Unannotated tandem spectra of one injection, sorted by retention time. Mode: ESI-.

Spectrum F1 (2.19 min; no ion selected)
+++ >30%: 431.0
++ 5-30%: 491.7

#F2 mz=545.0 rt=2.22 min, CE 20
+++ >30%: 340.9 380.9 401.0 420.9 524.9 544.9
++ 5-30%: 301.0 303.0 309.0 315.0 317.0 323.0 325.1 329.0 331.0 335.0 337.0 338.9 343.0 353.0 355.0 357.0 359.0 361.0 364.9 378.9 385.0 404.9 416.9 425.0 440.9 444.9 464.9 476.9 484.9 504.9

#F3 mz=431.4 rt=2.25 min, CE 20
+++ >30%: 261.1 305.0 307.0 311.0 323.0 326.9 331.0 340.9 351.0 352.0 371.0 391.0 410.9 413.0 413.8
++ 5-30%: 155.1 172.1 175.1 181.1 197.0 215.1 245.0 266.9 283.0 299.0 302.9 307.2 309.0 321.1 329.0 333.0 335.2 343.1 347.0 364.9 412.0

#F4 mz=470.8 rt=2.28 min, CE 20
+++ >30%: 390.9 470.9
++ 5-30%: 170.9 299.0 303.0 305.0 307.0 318.9 322.9 325.0 327.0 334.9 342.9 345.1 347.0 351.0 359.0 364.9 367.0 370.9 382.9 386.9 402.9 406.9 410.9 430.9 450.9 452.9
+ <5%: 167.0 217.1 243.0 263.0 298.1 349.1 357.0 395.0

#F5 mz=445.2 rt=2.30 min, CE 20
+++ >30%: 301.0 384.9 444.9
++ 5-30%: 207.1 276.9 297.2 308.9 312.9 316.9 318.9 321.0 325.0 329.0 336.9 341.0 352.8 354.9 357.0 358.9 361.1 365.0 367.0 372.9 377.0 405.0 424.9
+ <5%: 112.9 159.1 187.0 281.1 283.1 333.1 344.9 397.0 399.3 429.9

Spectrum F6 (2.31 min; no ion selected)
+++ >30%: 456.0

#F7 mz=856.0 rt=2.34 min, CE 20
+++ >30%: 323.0 333.0 422.9 461.0 490.9 518.8 529.8 612.9 651.9 672.2 855.8
++ 5-30%: 306.9 345.0 365.1 399.9 410.9 432.0 438.0 453.9 455.9 462.9 472.9 475.9 492.0 509.9 517.9 522.0 536.0 539.9 571.9 591.9 629.8 735.8 795.9 801.7 810.3

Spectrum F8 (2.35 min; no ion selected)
+++ >30%: 473.7 559.4

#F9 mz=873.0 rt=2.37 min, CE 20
+++ >30%: 299.0 307.1 311.2 313.1 322.9 326.9 330.9 374.9 392.9 416.9 441.0 448.9 473.9 515.0 532.9 544.9 553.0 556.8 558.0 568.9 593.0 608.9 623.1 628.8 649.0 668.8 688.8 712.8 728.9 752.9 769.0 772.8 792.8 852.8 872.8 872.9

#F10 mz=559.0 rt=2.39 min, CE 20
+++ >30%: 303.0 370.9 394.9 415.0 430.9 435.0 458.9 518.9 558.9
++ 5-30%: 304.9 307.0 318.9 326.9 330.9 335.0 339.0 346.9 351.0 353.0 356.9 391.0 397.0 398.9 403.0 410.9 413.0 438.9 440.9 454.9 472.9 478.9 488.9 498.8 538.9 541.1 559.2

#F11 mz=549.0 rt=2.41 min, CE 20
+++ >30%: 385.0 448.9 488.9 548.9
++ 5-30%: 307.0 320.9 325.0 327.0 330.9 334.9 337.0 339.1 353.0 361.0 364.9 370.9 373.0 378.9 380.9 383.0 389.0 394.9 402.9 404.9 408.9 420.9 424.9 428.9 440.9 444.9 468.9 478.9 485.0 487.1 508.9 528.9

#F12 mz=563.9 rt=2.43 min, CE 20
+++ >30%: 267.0 287.0 303.1 307.0 312.0 333.9 354.0 379.9 417.9 439.9 441.9 459.8 483.9 523.8 563.9
++ 5-30%: 308.0 311.0 314.0 331.0 340.1 341.0 342.0 360.0 370.0 384.0 387.9 395.8 397.0 403.8 424.1 444.0 464.0 503.9 504.1 543.9 564.1

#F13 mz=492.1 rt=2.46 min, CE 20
+++ >30%: 491.9
++ 5-30%: 167.1 172.1 187.2 193.0 193.2 195.0 213.2 215.0 235.0 237.0 255.1 257.0 276.9 307.9 318.0 319.1 323.9 341.9 348.0 367.8 371.9 387.9 411.9 420.1 429.9 432.0 433.9 451.9 471.9 474.0
+ <5%: 148.9 259.0 306.0 335.9 352.0

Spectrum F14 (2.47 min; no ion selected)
+++ >30%: 498.5

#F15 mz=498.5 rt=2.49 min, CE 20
+++ >30%: 325.1 335.0 354.9 398.9 418.9 498.9
++ 5-30%: 239.0 251.0 286.9 291.0 314.9 317.0 322.9 329.0 331.0 333.0 351.0 356.9 358.9 372.9 375.0 379.0 392.9 395.0 401.0 410.9 412.9 415.0 431.1 434.7 438.9 452.8 458.9 478.9 480.8 498.2

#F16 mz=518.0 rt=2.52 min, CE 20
+++ >30%: 497.9 517.9
++ 5-30%: 172.1 177.0 237.1 280.9 306.0 308.0 324.0 330.9 333.0 334.0 336.0 345.0 350.1 352.0 353.9 358.1 373.9 377.9 389.4 390.0 391.9 393.9 411.9 418.0 430.1 437.9 445.9 457.9 471.9 477.9 478.0 488.0 499.9 518.4

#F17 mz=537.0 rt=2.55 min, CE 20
+++ >30%: 353.0 372.9 412.9 476.9 536.9
++ 5-30%: 145.0 281.0 303.0 319.0 325.0 331.0 332.9 334.9 350.9 355.0 358.9 366.9 368.9 370.8 375.1 383.1 389.2 391.0 392.9 396.9 408.9 416.9 418.9 438.9 451.0 457.0 496.9 498.9 516.9 518.9 537.2

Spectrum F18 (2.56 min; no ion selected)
+++ >30%: 469.5
++ 5-30%: 455.5

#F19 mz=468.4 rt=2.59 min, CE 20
+++ >30%: 231.0 304.9 325.0 345.0 365.0 428.9 448.9
++ 5-30%: 146.9 205.0 214.0 238.9 265.0 294.1 295.1 299.0 307.0 309.1 315.0 317.0 321.0 324.1 327.0 335.1 338.9 342.9 348.9 361.0 368.9 372.9 382.9 389.0 400.8 402.9 409.0 424.3 432.8

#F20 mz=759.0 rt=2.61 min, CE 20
+++ >30%: 408.9 738.8 758.8
++ 5-30%: 303.0 359.0 367.0 385.0 391.0 400.9 412.9 420.9 421.9 426.9 428.9 464.8 472.9 474.9 490.9 510.9 514.9 528.9 540.9 550.9 554.8 558.9 574.9 576.9 578.9 613.0 615.0 640.9 658.8 678.8 698.9 718.8 720.8

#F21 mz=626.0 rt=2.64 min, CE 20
+++ >30%: 328.9 461.9 545.9 585.9 605.8 625.9
++ 5-30%: 301.0 304.0 308.9 309.2 329.9 342.0 345.1 351.1 354.9 368.9 389.9 392.0 394.0 401.9 405.9 411.9 412.9 415.9 417.9 421.9 441.9 452.9 477.8 479.9 481.9 505.9 525.9 538.0 607.8 626.1

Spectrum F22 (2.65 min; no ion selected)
+++ >30%: 438.3 933.2
++ 5-30%: 405.5 553.4

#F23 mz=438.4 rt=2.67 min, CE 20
+++ >30%: 131.1 265.1 275.0 315.0 332.9 336.9 358.9 378.9 399.2 418.9
++ 5-30%: 141.0 159.0 219.1 231.1 253.1 257.0 267.0 271.0 278.9 294.9 310.9 312.9 316.9 323.0 348.9 352.8 353.0 355.0 370.9 374.9 378.0 379.3 392.7 398.9 420.8 438.1

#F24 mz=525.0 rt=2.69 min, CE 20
+++ >30%: 340.9 352.9 380.9 399.0 464.9 484.9 504.9 524.9
++ 5-30%: 297.1 297.5 301.0 303.0 317.0 321.0 324.9 339.0 342.9 349.0 358.9 361.0 363.0 377.0 379.0 389.0 400.9 401.0 404.9 420.9 425.0 436.9 438.9 442.9 444.9 465.3 506.9 525.4

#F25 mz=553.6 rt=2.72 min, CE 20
+++ >30%: 370.0 381.0 389.9 533.9 553.9
++ 5-30%: 169.2 217.1 235.0 301.0 304.0 305.0 309.1 318.0 325.9 341.9 361.0 363.1 366.0 371.9 379.9 384.9 407.9 412.9 428.0 429.9 431.9 433.9 435.9 453.9 467.8 473.9 489.9 493.9 496.1 513.9 553.6

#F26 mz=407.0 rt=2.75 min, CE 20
+++ >30%: 292.9 310.9 366.9 406.9
++ 5-30%: 199.0 215.0 233.1 255.0 263.0 274.9 282.9 293.5 303.0 307.0 317.0 319.0 320.9 323.0 327.0 339.0 341.0 342.9 346.9 358.9 367.3 370.8 387.0 388.8 389.0
+ <5%: 121.1 193.1 205.1 275.2 278.9 309.2 387.5

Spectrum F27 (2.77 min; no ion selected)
+++ >30%: 446.8

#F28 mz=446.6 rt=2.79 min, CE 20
+++ >30%: 323.0 346.9 446.9
++ 5-30%: 147.1 229.0 243.0 263.0 283.0 301.0 303.0 305.0 315.0 319.0 320.9 327.0 338.9 340.9 342.9 348.8 356.9 359.0 361.1 362.9 364.8 366.9 382.9 386.9 398.9 406.9 426.9 427.5 428.9
+ <5%: 169.0 313.0 343.6 378.9

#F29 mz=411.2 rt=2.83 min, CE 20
+++ >30%: 350.9 390.9 410.9
++ 5-30%: 113.0 131.0 197.1 239.0 247.0 267.0 303.0 307.0 311.0 315.2 323.0 327.0 331.0 341.0 344.9 370.9 392.9
+ <5%: 193.0 200.2 223.0 243.0 283.0 287.0 298.9 301.0 305.0 325.0 343.0 347.0 351.4 365.0 365.3 367.0

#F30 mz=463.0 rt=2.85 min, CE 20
+++ >30%: 299.0 319.0 339.0 402.9 422.9 442.9 462.9
++ 5-30%: 247.1 249.0 273.0 279.0 294.9 301.0 307.0 311.1 315.0 317.0 321.0 323.0 327.0 328.9 334.9 337.0 341.0 343.0 359.0 362.9 365.0 375.0 376.8 379.0 382.9 396.9 399.0 404.9 444.9

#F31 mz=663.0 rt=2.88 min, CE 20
+++ >30%: 458.9 478.9 498.9 519.0 582.9 642.8 644.9 662.9
++ 5-30%: 309.1 311.0 335.0 337.0 343.0 353.0 370.0 374.9 379.0 382.9 385.0 389.0 394.9 398.9 404.9 415.0 430.9 436.9 439.0 454.9 482.9 494.9 514.9 538.9 542.9 562.9 602.8 622.9

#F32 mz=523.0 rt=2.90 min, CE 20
+++ >30%: 319.0 379.0 522.9
++ 5-30%: 183.0 298.9 301.0 311.0 331.0 333.0 337.0 339.0 341.0 349.0 351.0 352.9 355.0 359.1 361.0 365.1 369.0 374.9 381.0 382.9 398.9 402.9 408.9 412.8 414.9 418.8 422.9 442.9 454.9 462.8 482.9 502.9 504.9

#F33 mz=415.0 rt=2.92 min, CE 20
+++ >30%: 335.0 414.9
++ 5-30%: 223.0 237.1 245.1 291.1 301.0 311.0 314.9 351.0 354.9 374.9 394.9 396.9
+ <5%: 207.1 217.0 227.1 239.0 243.0 249.0 251.0 261.0 263.0 269.0 271.0 292.9 319.0 327.0 328.9 331.0 333.0 347.0 349.0 367.0 371.0 395.2

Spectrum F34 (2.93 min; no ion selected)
+++ >30%: 456.8 524.5

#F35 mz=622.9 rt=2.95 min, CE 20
+++ >30%: 368.9 398.9 439.0 522.9 562.9 603.0 622.9
++ 5-30%: 299.0 309.1 312.9 317.0 319.0 341.0 346.9 359.0 362.9 370.9 373.0 378.9 385.1 407.0 414.0 415.0 425.0 426.9 443.0 447.0 458.9 473.0 478.9 480.9 498.9 502.9 536.8 582.9 605.0

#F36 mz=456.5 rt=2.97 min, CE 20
+++ >30%: 333.0 377.0 416.9 436.9 456.9
++ 5-30%: 173.1 199.3 229.0 266.9 299.0 305.0 307.0 309.1 310.9 313.0 313.1 323.1 325.0 328.9 337.0 341.0 349.1 353.0 354.9 356.9 367.1 368.9 373.0 374.9 389.0 392.8 396.9 412.9 438.8
+ <5%: 113.0 163.0

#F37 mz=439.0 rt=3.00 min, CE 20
+++ >30%: 315.0 339.0 378.9 418.9 438.9
++ 5-30%: 149.0 229.1 245.0 251.0 259.1 298.9 307.1 315.5 317.0 330.9 335.0 352.9 355.0 359.0 373.0 374.8 380.9 398.9 419.5 420.9
+ <5%: 145.0 211.1 257.0 267.0 291.0 300.9 319.0 327.0 356.7 370.8 420.6

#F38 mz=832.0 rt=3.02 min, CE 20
+++ >30%: 317.2 334.1 358.9 382.0 400.0 447.9 451.9 461.0 475.9 478.0 507.9 513.0 528.0 543.9 545.0 568.0 569.9 623.9 630.0 651.8 692.0 749.8 811.9 831.8
++ 5-30%: 298.9 319.0 333.0 346.8 360.9 393.0 403.9 419.9 430.9 463.0 631.8 771.9

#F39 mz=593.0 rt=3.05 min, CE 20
+++ >30%: 428.9 513.0 572.9 592.9
++ 5-30%: 298.9 303.0 315.0 350.9 357.0 359.0 361.0 362.9 364.9 376.9 380.9 382.9 384.9 388.9 391.0 400.8 406.9 408.9 416.9 442.9 448.9 466.9 468.9 472.9 488.9 492.9 508.9 528.9 532.9 553.0 554.9 575.0

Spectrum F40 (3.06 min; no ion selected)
+++ >30%: 407.6 416.0 599.8

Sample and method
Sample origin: Mus musculus
Mass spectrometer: ABI Sciex 5500 QTrap
Study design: Lipidomics of mouse embryonic lenses at E18.5 comparing Gpx4 knockout with wild type to test how GPX4 loss affects phospholipids and oxidized phospholipids. Four pooled lens samples per genotype were each acquired with three scan types.
Method: precursor scan 283, negative mode, C18
Material: embryonic eye lens
Time: embryonic day 18.5
Genotype: wild type
Sample: sample source: Eye lens tissue
Study: Deficiency in glutathione peroxidase 4 (GPX4) results in abnormal lens development and newborn cataract
Accession: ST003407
